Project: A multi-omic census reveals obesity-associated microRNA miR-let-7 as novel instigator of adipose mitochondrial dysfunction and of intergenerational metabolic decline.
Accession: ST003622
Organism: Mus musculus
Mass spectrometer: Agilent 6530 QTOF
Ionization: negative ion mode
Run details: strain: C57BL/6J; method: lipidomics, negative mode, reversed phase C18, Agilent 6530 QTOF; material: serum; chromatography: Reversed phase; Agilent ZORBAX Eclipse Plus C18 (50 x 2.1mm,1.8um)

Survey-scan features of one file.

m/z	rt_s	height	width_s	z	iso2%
786.641	382	1.1e3	9	1	-
221.002	382	1.5e3	7	-	-
1021.559	383	1.4e3	7	-	-
481.422	383	2.2e3	16	-	-
121.029	383	2.1e3	291	-	-
174.000	383	1.7e3	48	-	-
241.216	383	1.5e3	7	-	-
939.673	383	1.4e3	4	-	-
1102.558	383	1.2e3	6	-	-
1085.719	384	2.1e3	7	1	44
808.547	384	1.9e3	6	1	-
824.620	384	1.4e3	7	-	-
792.564	384	2.7e3	10	1	-
938.554	384	2.7e3	7	1	-
482.148	384	1.2e3	38	-	-
886.543	384	1.2e3	7	-	-
431.175	384	1.1e3	9	-	-
860.637	384	1.1e3	5	-	-
782.638	385	2.3e3	8	1	-
1020.554	385	2.2e3	7	-	-
225.005	385	1.9e3	10	-	-
939.665	385	1.3e3	5	-	-
996.555	385	1.7e3	8	-	-
898.639	385	1.4e3	14	1	-
886.554	385	1.3e3	7	-	-
914.555	386	2.2e3	8	-	-
915.576	386	1.4e3	3	-	-
531.440	386	1.6e3	7	-	-
862.614	386	1.2e3	5	-	-
818.619	387	2.7e3	6	-	-
810.561	387	2.7e3	7	-	-
1036.637	387	1.6e3	9	-	-
892.582	387	1.2e3	5	-	-
997.560	387	1.2e3	6	-	-
155.003	387	1.7e3	5	-	-
884.636	387	1.5e3	10	1	-
545.454	388	2.5e3	9	-	-
353.204	388	1.8e3	30	-	-
305.158	388	1.3e3	3	-	-
311.166	388	1.2e3	12	-	-
916.576	388	1.5e3	4	-	-
811.566	388	1.5e3	6	-	-
1016.551	389	1.3e3	2	-	-
220.999	389	1.3e3	9	-	-
852.624	389	1.2e3	9	1	-
381.296	389	1.1e3	3	-	-
1186.576	389	1.1e3	8	-	-
779.570	389	1.9e3	6	-	-
600.508	389	1.5e3	6	1	-
1104.576	389	1.3e3	10	-	-
546.456	389	1.1e3	7	-	-
940.578	390	3.1e3	8	1	-
421.154	390	2.1e3	24	-	-
269.242	390	1.7e3	37	-	-
423.140	390	1.4e3	14	-	-
197.960	390	1.1e3	14	-	-
1022.570	390	2.4e3	9	1	-
916.567	390	1.8e3	4	1	35
667.594	390	1.7e3	9	-	-
456.994	390	1.6e3	48	-	-
226.978	390	1.1e3	24	-	-
319.228	391	1.4e3	67	-	-
1118.661	391	1.4e3	9	-	-
223.179	391	1.1e3	6	-	-
800.562	391	2.0e3	7	1	-
1036.646	391	1.8e3	12	1	-
358.992	391	1.5e3	6	-	-
998.563	391	1.5e3	10	-	-
203.027	391	1.4e3	19	-	-
138.020	391	1.2e3	3	-	-
448.994	391	1.1e3	6	-	-
305.161	392	1.5e3	4	-	-
430.156	392	1.4e3	28	-	-
530.463	392	1.1e3	17	-	-
297.084	392	1.1e3	8	-	-
746.548	392	1.7e3	7	1	-
447.029	392	1.2e3	8	-	-
219.005	392	1.1e3	11	-	-
234.975	392	1.1e3	8	-	-
858.664	393	2.7e3	12	-	-
770.568	393	1.4e3	11	-	-
321.000	393	1.3e3	5	-	-
794.569	393	1.2e3	10	1	-
292.023	393	1.1e3	3	-	-
335.217	393	1.1e3	21	-	-
1002.642	393	1.1e3	7	-	-
924.671	394	2.6e3	8	1	-
269.090	394	1.8e3	6	-	-
958.974	394	1.2e3	6	-	-
202.030	394	1.2e3	9	-	-
284.265	394	1.1e3	22	-	-
499.169	394	2.2e3	77	1	-
878.649	394	2.1e3	6	1	60
563.463	394	1.3e3	6	-	-
942.635	394	1.2e3	6	1	-
217.120	395	2.0e3	6	-	-
978.642	395	2.1e3	8	1	-
802.575	395	1.8e3	7	1	-
921.643	396	3.0e3	10	-	-
154.999	396	2.0e3	8	-	-
225.010	396	1.4e3	4	-	-
134.044	396	1.4e3	57	-	-
1173.684	397	1.2e3	9	1	-
203.098	397	1.1e3	5	-	-
1004.661	397	1.1e3	9	-	-
1091.684	397	2.1e3	8	1	38
269.088	397	1.9e3	17	-	-
949.677	397	1.5e3	9	-	-
821.621	397	1.5e3	8	1	56
401.134	398	1.7e3	53	-	-
297.080	398	1.6e3	22	-	-
899.651	398	1.9e3	11	1	-
771.629	398	1.9e3	10	-	-
353.208	398	1.5e3	4	-	-
195.081	398	1.4e3	27	-	-
1167.669	398	1.2e3	7	-	-
723.523	399	1.6e3	8	-	-
1003.661	399	1.5e3	8	-	-
1085.669	399	1.4e3	7	1	-
821.630	399	1.3e3	5	1	-
869.654	399	1.3e3	14	-	-
466.307	399	1.2e3	16	-	-
448.999	399	1.2e3	7	-	-
833.640	399	1.1e3	11	-	-
948.673	399	3.0e3	7	-	-
844.624	399	2.8e3	5	-	-
704.557	399	1.7e3	8	-	-
138.017	399	1.2e3	7	-	-
628.532	399	1.1e3	8	1	-
217.116	400	2.1e3	3	-	-
883.643	400	1.8e3	8	-	-
772.626	400	1.1e3	6	-	-
860.651	400	2.5e3	2	-	-
942.678	400	1.5e3	7	-	-
970.711	400	1.3e3	13	1	-
910.657	401	2.3e3	9	-	-
719.528	401	2.2e3	8	1	-
850.642	401	1.3e3	11	1	-
321.000	401	1.3e3	27	-	-
699.517	401	2.3e3	6	1	-
388.027	401	2.0e3	65	-	-
832.640	401	1.8e3	12	-	-
804.610	401	1.7e3	9	1	-
836.632	401	1.4e3	9	1	68
311.170	401	1.3e3	3	-	-
890.684	401	1.1e3	11	-	-
882.639	402	2.8e3	9	-	-
1029.685	402	2.0e3	5	1	31
675.509	402	1.3e3	10	1	-
743.530	402	1.3e3	5	-	-
849.642	402	2.5e3	11	-	-
179.054	402	2.0e3	72	-	-
234.973	402	1.3e3	33	-	-
1029.677	403	2.2e3	8	-	-
1111.680	403	1.9e3	8	1	-
914.659	403	1.8e3	10	-	-
797.651	403	2.9e3	7	-	-
1199.703	403	1.9e3	9	1	30
818.584	403	1.5e3	7	1	-
225.007	403	1.5e3	3	-	-
1193.686	403	1.4e3	9	1	-
138.019	403	1.1e3	4	-	-
358.994	404	1.3e3	7	-	-
911.662	404	1.2e3	9	1	-
511.348	404	1.5e3	42	-	-
656.881	404	1.4e3	6	-	-
520.907	404	1.2e3	21	-	-
1281.704	404	1.2e3	10	1	-
1036.995	404	1.1e3	59	-	-
931.675	404	1.1e3	10	-	-
341.109	405	2.6e3	47	-	-
650.568	405	2.1e3	8	1	-
788.558	405	1.2e3	10	-	-
916.702	405	1.1e3	10	-	-
233.029	405	1.1e3	4	-	-
627.568	405	1.1e3	6	-	-
908.655	405	2.2e3	8	1	-
341.112	405	2.2e3	3	-	-
886.691	405	2.1e3	7	1	-
154.997	405	1.7e3	6	-	-
936.674	405	1.4e3	10	1	-
340.123	406	2.1e3	61	-	-
940.668	406	2.0e3	7	1	-
936.670	406	1.4e3	4	1	50
454.116	406	1.3e3	16	-	-
640.582	406	1.1e3	14	-	-
422.131	406	2.7e3	59	-	-
968.698	406	1.6e3	7	1	-
863.652	406	1.3e3	12	1	-
873.019	406	1.1e3	13	-	-
728.558	407	3.0e3	9	-	-
197.047	407	2.4e3	111	-	-
353.203	407	1.7e3	11	-	-
671.596	407	1.6e3	7	-	-
157.082	407	1.2e3	11	-	-
764.553	407	1.1e3	6	-	-
610.573	408	2.0e3	8	1	-
724.570	408	1.5e3	8	1	-
358.998	408	1.5e3	8	-	-
884.669	408	1.2e3	11	-	-
